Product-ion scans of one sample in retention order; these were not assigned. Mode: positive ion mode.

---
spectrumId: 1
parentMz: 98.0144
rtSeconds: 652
ms2:
- [88.022, 0.35]
- [98.014, 1.00]

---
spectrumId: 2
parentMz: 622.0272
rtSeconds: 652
ms2:
- [191.129, 0.05]
- [230.003, 0.04]
- [247.936, 0.04]
- [265.088, 0.05]
- [269.937, 0.04]
- [269.995, 0.05]
- [270.947, 0.06]
- [291.927, 0.10]
- [312.004, 0.04]
- [320.188, 0.05]
- [331.947, 0.12]
- [333.948, 0.04]
- [391.971, 0.06]
- [393.972, 0.04]
- [396.927, 0.04]
- [433.756, 0.07]
- [475.998, 0.08]
- [477.986, 0.10]
- [520.262, 0.05]
- [543.813, 0.04]
- [552.626, 0.05]
- [622.029, 1.00]

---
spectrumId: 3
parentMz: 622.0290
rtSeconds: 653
ms2:
- [141.969, 0.06]
- [178.134, 0.05]
- [213.916, 0.05]
- [214.262, 0.07]
- [228.973, 0.07]
- [247.909, 0.05]
- [267.939, 0.10]
- [268.935, 0.10]
- [289.946, 0.06]
- [348.963, 0.05]
- [354.831, 0.05]
- [373.961, 0.05]
- [375.946, 0.05]
- [432.748, 0.05]
- [455.979, 0.07]
- [494.010, 0.05]
- [525.312, 0.05]
- [540.001, 0.16]
- [542.639, 0.05]
- [577.651, 0.05]
- [598.048, 0.07]
- [622.036, 1.00]

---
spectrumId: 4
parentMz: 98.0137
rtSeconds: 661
ms2:
- [88.004, 0.41]
- [92.945, 0.65]
- [98.014, 1.00]

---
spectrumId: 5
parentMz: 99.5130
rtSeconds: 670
ms2:
- [78.997, 0.26]
- [88.004, 0.78]
- [89.003, 0.17]
- [97.010, 1.00]
- [98.010, 0.24]

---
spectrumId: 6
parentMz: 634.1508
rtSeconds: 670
ms2:
- [209.026, 0.04]
- [223.066, 0.06]
- [224.067, 0.04]
- [285.027, 0.04]
- [287.009, 0.03]
- [299.061, 0.06]
- [300.064, 0.03]
- [301.061, 0.07]
- [338.095, 0.03]
- [356.071, 0.05]
- [357.067, 0.10]
- [358.065, 0.06]
- [361.031, 0.04]
- [362.043, 0.04]
- [371.095, 0.04]
- [371.127, 0.03]
- [372.098, 0.11]
- [373.101, 0.16]
- [374.099, 0.11]
- [375.094, 0.03]
- [448.105, 0.03]
- [634.153, 1.00]

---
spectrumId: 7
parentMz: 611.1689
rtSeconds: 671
ms2:
- [91.056, 0.17]
- [223.062, 0.35]
- [224.057, 0.14]
- [225.046, 0.68]
- [266.933, 0.08]
- [267.003, 0.24]
- [272.884, 0.09]
- [285.012, 0.45]
- [286.021, 0.10]
- [298.084, 0.08]
- [299.058, 0.29]
- [355.070, 0.81]
- [356.066, 0.38]
- [357.066, 0.24]
- [359.030, 0.22]
- [371.103, 1.00]
- [372.104, 0.35]
- [373.078, 0.14]
- [373.106, 0.24]
- [374.108, 0.09]
- [445.132, 0.20]
- [446.123, 0.13]

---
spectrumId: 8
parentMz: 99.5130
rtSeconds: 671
ms2:
- [88.007, 0.24]
- [89.503, 0.14]
- [90.509, 0.10]
- [97.011, 0.65]
- [99.512, 1.00]

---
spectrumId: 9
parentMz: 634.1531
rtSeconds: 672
ms2:
- [88.045, 0.05]
- [181.086, 0.06]
- [209.034, 0.06]
- [220.013, 0.08]
- [225.041, 0.07]
- [267.869, 0.08]
- [268.814, 0.07]
- [287.002, 0.05]
- [314.932, 0.08]
- [332.764, 0.07]
- [332.820, 0.06]
- [355.069, 0.09]
- [358.063, 0.08]
- [370.098, 0.06]
- [374.108, 0.09]
- [454.279, 0.08]
- [475.218, 0.06]
- [496.804, 0.06]
- [498.219, 0.06]
- [576.572, 0.06]
- [631.503, 0.09]
- [634.152, 1.00]

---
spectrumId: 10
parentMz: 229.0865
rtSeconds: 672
ms2:
- [119.978, 0.11]
- [159.043, 0.17]
- [171.030, 0.05]
- [171.043, 0.05]
- [172.054, 0.06]
- [173.099, 0.04]
- [175.036, 0.17]
- [176.040, 0.10]
- [181.983, 0.04]
- [186.958, 0.04]
- [186.980, 0.09]
- [187.048, 0.17]
- [187.981, 0.05]
- [188.036, 0.05]
- [201.052, 0.06]
- [211.079, 0.05]
- [213.057, 0.05]
- [214.067, 0.09]
- [229.088, 1.00]

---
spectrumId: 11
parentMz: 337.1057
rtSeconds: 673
ms2:
- [179.112, 0.05]
- [185.867, 0.06]
- [190.895, 0.07]
- [215.872, 0.09]
- [254.868, 0.08]
- [258.860, 0.09]
- [270.923, 0.12]
- [271.898, 0.07]
- [290.889, 0.09]
- [296.324, 0.07]
- [298.310, 0.09]
- [316.859, 0.10]
- [329.975, 0.07]
- [337.109, 1.00]

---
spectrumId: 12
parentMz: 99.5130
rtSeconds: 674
ms2:
- [88.004, 0.14]
- [88.505, 0.11]
- [89.002, 0.13]
- [97.010, 0.92]
- [99.512, 1.00]

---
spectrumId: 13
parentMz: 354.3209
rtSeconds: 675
ms2:
- [83.021, 0.03]
- [92.129, 0.06]
- [93.037, 0.05]
- [99.062, 0.08]
- [115.971, 0.04]
- [131.084, 0.03]
- [139.112, 0.04]
- [282.992, 0.03]
- [295.285, 0.06]
- [302.853, 0.03]
- [312.327, 1.00]
- [313.291, 0.04]
- [313.330, 0.37]
- [331.302, 0.10]
- [332.302, 0.05]
- [343.212, 0.04]
- [354.318, 0.19]

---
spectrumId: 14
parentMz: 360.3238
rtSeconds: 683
ms2:
- [133.975, 0.04]
- [140.070, 0.05]
- [181.080, 0.04]
- [184.884, 0.05]
- [214.017, 0.06]
- [247.100, 0.07]
- [258.870, 0.07]
- [274.127, 0.05]
- [276.880, 0.05]
- [291.911, 0.06]
- [308.899, 0.04]
- [331.922, 0.04]
- [352.828, 0.04]
- [353.842, 0.08]
- [354.825, 0.03]
- [358.110, 0.04]
- [358.272, 0.06]
- [360.328, 1.00]

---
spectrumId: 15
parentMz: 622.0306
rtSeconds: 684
ms2:
- [102.061, 0.06]
- [176.024, 0.04]
- [182.970, 0.05]
- [203.008, 0.06]
- [207.984, 0.05]
- [245.925, 0.07]
- [246.926, 0.09]
- [254.922, 0.13]
- [264.935, 0.05]
- [269.063, 0.05]
- [329.954, 0.05]
- [338.343, 0.07]
- [393.306, 0.07]
- [413.975, 0.06]
- [415.972, 0.09]
- [477.983, 0.06]
- [532.174, 0.06]
- [540.003, 0.05]
- [542.649, 0.05]
- [558.245, 0.05]
- [561.483, 0.06]
- [622.032, 1.00]

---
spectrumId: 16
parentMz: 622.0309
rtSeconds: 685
ms2:
- [161.974, 0.08]
- [229.933, 0.10]
- [245.934, 0.11]
- [252.993, 0.12]
- [265.947, 0.10]
- [285.038, 0.10]
- [288.927, 0.08]
- [298.171, 0.08]
- [314.891, 0.08]
- [331.957, 0.11]
- [333.947, 0.10]
- [391.982, 0.09]
- [435.006, 0.10]
- [452.444, 0.08]
- [455.980, 0.09]
- [540.013, 0.25]
- [558.017, 0.09]
- [559.023, 0.08]
- [568.191, 0.09]
- [576.731, 0.09]
- [619.369, 0.12]
- [622.030, 1.00]

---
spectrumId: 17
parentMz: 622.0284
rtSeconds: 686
ms2:
- [142.939, 0.10]
- [245.930, 0.05]
- [254.920, 0.05]
- [269.993, 0.05]
- [271.928, 0.05]
- [287.961, 0.08]
- [290.925, 0.07]
- [291.941, 0.07]
- [299.056, 0.07]
- [321.066, 0.07]
- [325.840, 0.06]
- [353.950, 0.06]
- [413.261, 0.05]
- [414.252, 0.06]
- [451.378, 0.08]
- [500.314, 0.05]
- [540.004, 0.11]
- [555.655, 0.06]
- [561.996, 0.05]
- [583.045, 0.05]
- [619.326, 0.05]
- [622.034, 1.00]

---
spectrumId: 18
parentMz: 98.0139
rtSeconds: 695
ms2:
- [88.008, 1.00]
- [92.952, 0.49]

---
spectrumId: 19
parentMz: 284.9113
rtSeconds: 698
ms2:
- [86.095, 0.16]
- [116.972, 0.23]
- [192.868, 0.24]
- [210.883, 0.29]
- [220.912, 0.18]
- [221.905, 0.19]
- [233.908, 0.50]
- [235.908, 0.21]
- [243.886, 0.28]
- [245.864, 0.16]
- [247.228, 0.16]
- [256.890, 0.21]
- [258.881, 0.25]
- [261.893, 1.00]
- [262.894, 0.20]
- [263.903, 0.42]
- [275.135, 0.28]
- [279.858, 0.16]
- [279.900, 0.51]
- [280.911, 0.23]
- [281.849, 0.16]
- [283.280, 0.40]

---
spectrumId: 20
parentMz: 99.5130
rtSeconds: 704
ms2:
- [79.004, 0.17]
- [88.004, 1.00]
- [91.008, 0.15]
- [93.005, 0.13]
- [94.945, 0.12]
- [97.012, 0.42]
- [97.985, 0.16]

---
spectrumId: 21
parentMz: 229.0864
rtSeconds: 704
ms2:
- [119.978, 0.07]
- [124.949, 0.05]
- [128.061, 0.05]
- [129.970, 0.05]
- [131.054, 0.10]
- [145.956, 0.05]
- [148.089, 0.10]
- [154.080, 0.08]
- [155.092, 0.09]
- [159.042, 0.28]
- [163.963, 0.15]
- [172.135, 0.08]
- [173.063, 0.11]
- [175.038, 0.27]
- [176.042, 0.04]
- [181.968, 0.04]
- [184.875, 0.05]
- [186.983, 0.06]
- [187.039, 0.14]
- [229.089, 1.00]

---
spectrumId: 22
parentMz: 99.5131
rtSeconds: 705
ms2:
- [74.937, 0.09]
- [76.933, 0.12]
- [88.005, 0.32]
- [89.005, 0.08]
- [91.035, 0.12]
- [97.010, 1.00]
- [98.008, 0.09]

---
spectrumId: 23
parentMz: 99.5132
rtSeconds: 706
ms2:
- [88.006, 1.00]
- [97.009, 0.77]
- [98.009, 0.23]

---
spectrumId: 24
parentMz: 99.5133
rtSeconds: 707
ms2:
- [78.998, 0.11]
- [88.004, 0.35]
- [89.002, 0.23]
- [97.010, 1.00]
- [98.013, 0.32]

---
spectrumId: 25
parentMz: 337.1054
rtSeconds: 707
ms2:
- [190.895, 0.10]
- [195.081, 0.05]
- [203.111, 0.07]
- [257.145, 0.06]
- [258.830, 0.06]
- [264.848, 0.06]
- [310.066, 0.06]
- [321.320, 0.13]
- [333.697, 0.05]
- [334.888, 0.07]
- [335.223, 0.09]
- [337.109, 1.00]

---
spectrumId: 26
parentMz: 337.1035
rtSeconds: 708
ms2:
- [93.959, 0.09]
- [121.096, 0.10]
- [124.088, 0.10]
- [135.971, 0.12]
- [141.903, 0.07]
- [159.115, 0.07]
- [163.987, 0.06]
- [188.025, 0.10]
- [192.883, 0.08]
- [213.100, 0.14]
- [214.873, 0.08]
- [215.890, 0.08]
- [228.170, 0.07]
- [254.875, 0.12]
- [274.934, 0.08]
- [277.279, 0.14]
- [282.888, 0.08]
- [289.055, 0.06]
- [318.013, 0.05]
- [335.184, 0.11]
- [337.108, 1.00]

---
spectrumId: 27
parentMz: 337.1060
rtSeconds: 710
ms2:
- [113.130, 0.03]
- [149.136, 0.05]
- [161.132, 0.07]
- [208.867, 0.05]
- [210.831, 0.05]
- [219.223, 0.05]
- [242.021, 0.05]
- [244.854, 0.04]
- [270.869, 0.11]
- [278.093, 0.07]
- [303.302, 0.07]
- [313.877, 0.06]
- [337.104, 1.00]

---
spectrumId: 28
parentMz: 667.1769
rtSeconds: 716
ms2:
- [149.048, 0.30]
- [167.057, 0.30]
- [221.080, 0.13]
- [223.075, 0.12]
- [225.044, 0.54]
- [226.042, 0.14]
- [240.090, 0.14]
- [267.000, 0.16]
- [295.099, 0.14]
- [299.054, 0.29]
- [344.973, 0.14]
- [354.261, 0.12]
- [355.074, 0.49]
- [357.069, 0.16]
- [359.033, 0.70]
- [360.026, 0.26]
- [373.085, 0.16]
- [419.001, 0.14]
- [429.089, 1.00]
- [430.089, 0.62]
- [431.079, 0.20]
- [432.088, 0.16]

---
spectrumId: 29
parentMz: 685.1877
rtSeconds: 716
ms2:
- [151.020, 0.20]
- [223.064, 0.90]
- [225.039, 0.35]
- [226.040, 0.18]
- [267.000, 0.16]
- [281.050, 0.18]
- [285.008, 0.24]
- [286.009, 0.18]
- [297.090, 0.18]
- [299.064, 0.43]
- [300.072, 0.28]
- [355.069, 1.00]
- [357.061, 0.18]
- [359.037, 0.37]
- [360.028, 0.34]
- [371.101, 0.65]
- [372.104, 0.23]
- [429.088, 0.78]
- [430.086, 0.34]
- [445.123, 0.27]
- [446.120, 0.14]
- [683.464, 0.14]

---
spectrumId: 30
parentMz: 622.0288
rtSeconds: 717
ms2:
- [163.978, 0.08]
- [187.013, 0.06]
- [206.973, 0.06]
- [216.926, 0.06]
- [246.868, 0.08]
- [280.009, 0.07]
- [289.999, 0.08]
- [309.960, 0.08]
- [338.126, 0.07]
- [340.022, 0.07]
- [345.799, 0.06]
- [377.694, 0.07]
- [390.751, 0.07]
- [393.979, 0.09]
- [442.305, 0.06]
- [455.986, 0.07]
- [472.651, 0.07]
- [477.987, 0.11]
- [539.958, 0.08]
- [541.551, 0.07]
- [548.667, 0.08]
- [622.026, 1.00]

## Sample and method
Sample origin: Citrus sinensis
Acquired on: maXis 4G
Preparation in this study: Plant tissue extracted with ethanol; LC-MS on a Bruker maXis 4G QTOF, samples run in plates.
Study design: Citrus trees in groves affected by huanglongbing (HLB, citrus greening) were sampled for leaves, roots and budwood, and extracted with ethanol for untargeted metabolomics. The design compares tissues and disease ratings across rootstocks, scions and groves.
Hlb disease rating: 4
Health: Sick
Strain: Ruby Red
Material: Roots
Genotype: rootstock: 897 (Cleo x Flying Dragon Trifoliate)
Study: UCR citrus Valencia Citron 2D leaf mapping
